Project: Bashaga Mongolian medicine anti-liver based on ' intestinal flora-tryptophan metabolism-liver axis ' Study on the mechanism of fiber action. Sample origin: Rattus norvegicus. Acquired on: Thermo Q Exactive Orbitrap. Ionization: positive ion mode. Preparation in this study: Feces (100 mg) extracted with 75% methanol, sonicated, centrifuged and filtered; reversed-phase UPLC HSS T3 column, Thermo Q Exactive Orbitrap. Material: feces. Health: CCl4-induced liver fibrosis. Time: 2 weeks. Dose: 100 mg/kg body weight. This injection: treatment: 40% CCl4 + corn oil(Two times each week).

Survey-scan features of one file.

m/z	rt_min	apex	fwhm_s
277.2160	10.37	1.7e6	15
337.2732	10.37	1.4e6	9
117.9598	10.37	3.2e5	37
286.9061	10.37	3.0e5	50
100.0118	10.37	1.8e5	30
427.3027	10.41	1.4e6	11
133.5301	10.41	5.0e5	43
291.2318	10.41	4.8e5	11
374.3033	10.41	3.9e5	19
101.5091	10.41	2.8e5	13
198.0172	10.41	2.4e5	17
129.1468	10.41	1.8e5	13
441.2996	10.44	2.0e6	9
328.3207	10.44	1.9e6	6
397.3826	10.44	1.9e6	15
328.2843	10.44	1.9e6	6
399.2715	10.44	1.7e6	11
191.1065	10.44	1.3e6	9
367.1888	10.44	1.3e6	13
385.3463	10.44	1.3e6	11
223.9883	10.44	1.2e6	51
122.0966	10.44	1.2e6	122
425.3048	10.44	1.1e6	6
132.0352	10.44	9.2e5	21
445.1198	10.44	8.2e5	9
369.1842	10.44	6.0e5	6
151.0754	10.44	5.9e5	11
205.1223	10.44	5.9e5	13
142.9836	10.44	5.7e5	39
143.9589	10.44	4.3e5	22
162.9068	10.44	3.1e5	15
100.0141	10.44	2.9e5	24
247.1667	10.44	2.3e5	39
769.5054	10.44	2.3e5	28
485.2490	10.44	2.2e5	19
367.2817	10.48	2.4e6	6
186.9810	10.48	1.7e6	64
479.2767	10.48	1.2e6	15
209.0128	10.48	1.2e6	41
226.0120	10.48	7.7e5	60
141.9586	10.48	7.4e5	51
446.2642	10.48	7.2e5	15
142.9912	10.48	4.6e5	34
153.9933	10.48	4.2e5	54
110.5189	10.48	3.9e5	39
721.9902	10.48	3.9e5	21
178.9907	10.48	3.8e5	45
531.3657	10.48	3.5e5	15
111.0165	10.48	3.2e5	36
393.2854	10.48	3.1e5	71
113.5187	10.48	2.8e5	15
166.9907	10.48	2.1e5	21
110.5221	10.52	2.3e6	54
415.3569	10.52	1.9e6	9
455.3497	10.52	1.8e6	11
143.9809	10.52	1.5e6	47
100.5104	10.52	1.4e6	45
112.5200	10.52	1.3e6	34
453.3337	10.52	1.2e6	9
340.2844	10.52	1.1e6	15
158.9861	10.52	1.0e6	45
324.2894	10.52	9.8e5	11
165.9829	10.52	9.4e5	92
196.0168	10.52	9.1e5	43
201.9756	10.52	8.6e5	65
115.9644	10.52	6.5e5	43
165.9908	10.52	4.6e5	36
413.3410	10.52	4.5e5	34
402.3000	10.52	4.0e5	9
145.9805	10.52	4.0e5	45
765.5133	10.52	3.8e5	19
915.4706	10.52	3.5e5	50
243.1201	10.52	3.3e5	34
224.0115	10.52	3.2e5	21
200.2533	10.52	3.0e5	39
203.9711	10.52	3.0e5	80
172.9563	10.52	2.8e5	30
522.3636	10.52	2.7e5	17
345.2037	10.52	2.7e5	69
421.7941	10.52	2.5e5	17
181.9881	10.52	2.4e5	24
670.3634	10.52	2.3e5	34
543.2908	10.52	2.2e5	37
380.3155	10.55	2.1e6	9
314.3051	10.55	1.9e6	9
245.2260	10.55	1.9e6	9
200.2277	10.55	1.4e6	58
358.2737	10.55	1.4e6	9
355.2452	10.55	1.3e6	9
350.2897	10.55	1.2e6	9
411.3256	10.55	9.2e5	17
114.0168	10.55	7.9e5	34
333.2630	10.55	7.2e5	9
284.9106	10.55	5.1e5	60
743.5010	10.55	4.5e5	13
959.4973	10.55	3.6e5	67
188.9786	10.55	3.2e5	26
100.9570	10.55	3.1e5	41
326.1959	10.55	2.2e5	86
443.8072	10.55	2.1e5	15
200.2558	10.55	2.1e5	21
716.4413	10.55	1.8e5	21
171.9930	10.55	1.8e5	19
451.3179	10.59	2.2e6	13
329.2473	10.59	1.5e6	11
465.3338	10.59	1.4e6	11
407.3304	10.59	1.0e6	13
130.1539	10.59	5.8e5	56
368.3157	10.59	5.8e5	15
330.2999	10.59	3.6e5	9
702.2118	10.59	3.5e5	11
149.0961	10.59	3.4e5	6
185.9889	10.59	2.9e5	34
130.9665	10.59	2.9e5	34
162.1124	10.59	2.4e5	24
498.4262	10.62	1.8e6	6
336.2894	10.62	1.8e6	9
109.0227	10.62	1.7e6	54
120.0257	10.62	1.5e6	49
111.5193	10.62	1.0e6	49
140.9956	10.62	1.0e6	41
109.5220	10.62	1.0e6	47
699.4752	10.62	7.2e5	19
121.0235	10.62	6.8e5	41
470.3348	10.62	5.8e5	11
701.9524	10.62	3.6e5	19
282.9101	10.62	2.7e5	24
208.0207	10.62	2.5e5	26
174.1277	10.62	2.4e5	17
214.2529	10.62	2.2e5	24
591.4608	10.62	1.8e5	21
409.3463	10.66	2.3e6	9
205.0170	10.66	2.3e6	66
417.2997	10.66	1.7e6	9
393.2990	10.66	1.3e6	9
383.3671	10.66	9.2e5	26
721.4887	10.66	4.8e5	15
540.5348	10.66	3.9e5	11
433.3301	10.66	3.8e5	13
483.3721	10.66	3.6e5	9
382.2435	10.66	2.1e5	60
635.9138	10.70	1.2e6	30
677.4619	10.70	1.0e6	19
657.9267	10.70	7.1e5	17
130.1641	10.70	5.3e5	49
679.9399	10.70	4.6e5	21
221.0119	10.70	4.1e5	26
397.3464	10.73	2.3e6	13
655.4494	10.73	1.6e6	23
469.3288	10.73	1.1e6	11
163.9905	10.73	9.5e5	71
372.3471	10.73	7.8e5	15
152.9949	10.73	7.0e5	58
179.9855	10.73	6.8e5	53
153.0109	10.73	5.8e5	34
128.9509	10.73	5.7e5	60
497.3233	10.73	4.4e5	8
413.3777	10.73	4.4e5	19
140.9854	10.73	4.1e5	45
379.3366	10.73	3.4e5	11
228.0074	10.73	3.2e5	41
443.3880	10.73	2.4e5	17
417.3363	10.73	1.6e5	19
108.5179	10.77	3.7e5	75
228.2321	10.77	2.2e5	26
613.9008	10.80	2.2e6	17
313.2733	10.80	1.4e6	9
333.2397	10.80	9.8e5	17
306.2791	10.80	8.7e5	11
395.3671	10.80	6.9e5	19
377.3413	10.80	5.5e5	13
431.3521	10.80	4.1e5	30
133.0330	10.80	3.4e5	53
336.2378	10.80	3.2e5	67
182.0222	10.80	2.8e5	45
561.3960	10.80	2.4e5	15
127.0391	10.84	1.4e6	8
391.3202	10.84	1.2e6	9
354.3000	10.84	1.2e6	13
175.1481	10.84	1.2e6	9
365.3202	10.84	1.1e6	9
572.3522	10.84	9.7e5	11
201.1637	10.84	8.3e5	17
476.2895	10.84	7.9e5	9
177.1637	10.84	7.8e5	9
203.1794	10.84	7.6e5	13
558.8842	10.84	7.5e5	15
569.4104	10.84	7.5e5	6
636.4152	10.84	7.4e5	23
635.4842	10.84	7.2e5	15
580.8960	10.84	7.1e5	6
510.8255	10.84	6.8e5	13
508.3478	10.84	6.4e5	15
594.3655	10.84	5.4e5	28
954.6341	10.84	5.3e5	21
161.1324	10.84	4.4e5	11
505.3401	10.84	4.3e5	11
734.5760	10.84	4.0e5	9
475.2851	10.84	3.9e5	26
530.3604	10.84	3.8e5	15
109.1016	10.84	2.9e5	23
442.3008	10.84	2.9e5	103
399.3255	10.87	1.2e6	11
451.3180	10.87	1.1e6	11
536.8709	10.87	1.1e6	13
910.6080	10.87	9.9e5	13
721.3871	10.87	9.3e5	8
471.3324	10.87	6.5e5	34
488.8122	10.87	5.9e5	13
915.5644	10.87	5.5e5	15
309.2784	10.87	4.4e5	11
616.3785	10.87	3.4e5	19
517.3356	10.87	3.3e5	23
465.1650	10.87	3.1e5	53
533.2921	10.87	2.9e5	28
121.0651	10.87	2.4e5	49
866.5824	10.91	1.6e6	23
514.8581	10.91	1.3e6	23
550.3396	10.91	1.2e6	23
381.2043	10.91	1.1e6	6
827.5113	10.91	1.0e6	23
528.3235	10.91	9.3e5	21
433.3309	10.91	7.5e5	6
481.2928	10.91	5.1e5	15
132.1019	10.91	3.5e5	23
495.3593	10.91	3.1e5	13
495.3442	10.94	1.7e6	9
504.8391	10.94	1.2e6	28
473.3622	10.94	7.8e5	9
485.3236	10.94	4.4e5	13
872.5406	10.94	3.9e5	23
130.5334	10.94	3.7e5	36
539.3506	10.94	3.0e5	17
439.3186	10.98	1.2e6	15
455.3126	10.98	1.1e6	13
445.3302	10.98	2.2e5	15
739.4590	11.02	1.7e6	23
282.2790	11.02	1.6e6	15
492.8450	11.02	1.6e6	28
475.3027	11.02	7.0e5	15
587.4263	11.02	6.1e5	13
513.3371	11.02	5.4e5	19
594.8675	11.02	4.7e5	21
573.4511	11.02	4.6e5	43
445.2769	11.02	3.4e5	86
180.9897	11.02	3.4e5	36
271.2419	11.02	3.0e5	19
527.3550	11.05	2.2e6	11
639.5163	11.05	2.0e6	19
424.3319	11.05	1.7e6	13
613.4440	11.05	1.6e6	23
563.3553	11.05	1.6e6	13
989.6376	11.05	1.6e6	19
470.8318	11.05	1.4e6	28
783.4849	11.05	1.3e6	23
203.1795	11.05	1.1e6	9
263.2367	11.05	1.1e6	11
177.1637	11.05	9.7e5	9
138.9953	11.05	9.7e5	66
537.3945	11.05	8.1e5	23
338.2688	11.05	7.9e5	9
473.3093	11.05	7.1e5	30
663.4225	11.05	6.8e5	11
376.1932	11.05	6.4e5	11
281.2476	11.05	6.4e5	9
453.3339	11.05	6.1e5	21
470.3473	11.05	5.4e5	11
406.3295	11.05	5.4e5	26
469.3435	11.05	5.0e5	13
641.4749	11.05	5.0e5	32
514.3736	11.05	4.8e5	15
133.1012	11.05	4.6e5	6
257.2262	11.05	4.4e5	23
483.3445	11.05	3.8e5	36
625.4794	11.05	3.8e5	15
613.4793	11.05	3.7e5	21
495.3231	11.05	3.5e5	23
345.2038	11.05	3.4e5	45
653.5320	11.05	2.6e5	15
535.3029	11.09	1.8e6	8
311.2578	11.09	1.4e6	8
462.7890	11.09	7.9e5	19
479.3129	11.09	7.5e5	13
165.0911	11.09	7.2e5	15
130.1536	11.09	5.9e5	11
871.5372	11.09	5.7e5	26
111.9847	11.09	4.3e5	64
448.8187	11.09	4.3e5	21
280.2352	11.09	4.2e5	13
493.8484	11.09	3.6e5	19
483.3278	11.09	3.3e5	28
661.5008	11.09	3.1e5	21
112.5184	11.09	3.0e5	15
459.8097	11.12	2.2e6	19
354.3729	11.12	1.1e6	13
528.8283	11.12	9.8e5	30
519.3293	11.12	7.6e5	19
631.4899	11.12	7.0e5	13
634.4739	11.12	6.0e5	15
123.1170	11.12	4.5e5	11
205.1223	11.12	4.4e5	17
873.5335	11.12	4.2e5	11
693.4763	11.12	2.7e5	19
565.2729	11.12	2.6e5	21
214.2529	11.12	2.3e5	19
499.3738	11.16	2.3e6	13
521.3844	11.16	1.5e6	9
506.3139	11.16	1.3e6	30
369.2611	11.16	7.7e5	9
451.2962	11.16	4.8e5	15
417.3362	11.16	2.9e5	15
484.3005	11.19	1.5e6	28
462.2873	11.19	1.2e6	17
319.2627	11.19	6.3e5	11
386.3624	11.19	6.0e5	15
364.3052	11.19	5.4e5	11
827.4182	11.19	1.9e5	21
725.4800	11.23	2.0e6	24
460.8131	11.23	3.2e5	30
283.2629	11.26	2.3e6	6
455.3456	11.26	2.2e6	11
457.8227	11.26	1.8e6	9
892.6559	11.26	1.3e6	9
484.3519	11.26	1.1e6	9
461.3623	11.26	9.7e5	9
149.1325	11.26	4.7e5	17
420.3467	11.26	3.4e5	9
221.0120	11.26	2.1e5	17
681.4538	11.30	2.0e6	22
575.4667	11.30	1.2e6	30
592.5266	11.30	1.0e6	30
593.4017	11.30	1.0e6	19
527.3552	11.30	8.3e5	11
135.1168	11.30	3.8e5	32
400.3290	11.30	2.8e5	9
570.5452	11.33	2.1e6	26
435.8098	11.33	1.4e6	9
637.4269	11.33	1.3e6	19
421.3098	11.33	1.1e6	7
282.2789	11.33	9.8e5	11
415.3572	11.33	7.4e5	15
440.3272	11.33	5.9e5	6
421.3284	11.33	3.3e5	9
573.3167	11.33	2.0e5	58
307.2630	11.37	1.9e6	11
456.3681	11.37	5.3e5	24
584.4213	11.37	3.4e5	15
557.4446	11.37	3.1e5	32
200.2470	11.41	1.6e6	122
549.3760	11.41	1.4e6	13
505.3503	11.41	9.4e5	11
500.3943	11.41	9.3e5	22
384.3832	11.41	7.6e5	11
461.3246	11.41	6.6e5	26
417.2973	11.41	6.1e5	15
230.1398	11.41	5.8e5	81
407.3671	11.41	4.1e5	11
593.5307	11.41	4.0e5	28
383.3669	11.41	3.3e5	19
409.3827	11.41	3.0e5	17
401.3413	11.44	1.3e6	11
110.5221	11.44	1.3e6	17
443.3885	11.44	1.2e6	19
465.3702	11.44	1.1e6	11
200.2450	11.44	1.0e6	47
460.4147	11.44	9.7e5	9
296.2946	11.44	8.1e5	15
217.1951	11.44	4.6e5	11
447.3832	11.44	4.6e5	15
330.2999	11.44	4.2e5	11
556.4050	11.44	2.2e5	17
677.4776	11.48	1.8e6	6
299.2579	11.48	1.6e6	11
291.2680	11.48	1.2e6	13
281.2473	11.48	9.4e5	11
457.3655	11.48	7.3e5	11
395.3878	11.48	4.3e5	13
412.2538	11.48	3.7e5	101
529.3409	11.48	3.3e5	56
381.3512	11.48	2.5e5	13
443.8069	11.48	2.0e5	13
270.3305	11.48	2.0e5	15
475.3407	11.48	1.9e5	13
187.1264	11.51	2.1e5	13
132.1019	11.51	2.0e5	9
481.3651	11.55	2.3e6	56
441.3726	11.55	2.1e6	19
423.3618	11.55	1.6e6	24
476.4095	11.55	1.1e6	9
504.4405	11.55	3.2e5	9
733.5484	11.55	3.0e5	54
464.3889	11.55	2.8e5	9
497.3235	11.55	2.3e5	22
421.7936	11.55	2.0e5	13
445.3308	11.59	1.6e6	13
589.4262	11.59	1.4e6	13
545.4020	11.59	1.0e6	9
429.3362	11.59	9.2e5	17
110.5221	11.59	6.7e5	17
661.4066	11.59	5.5e5	19
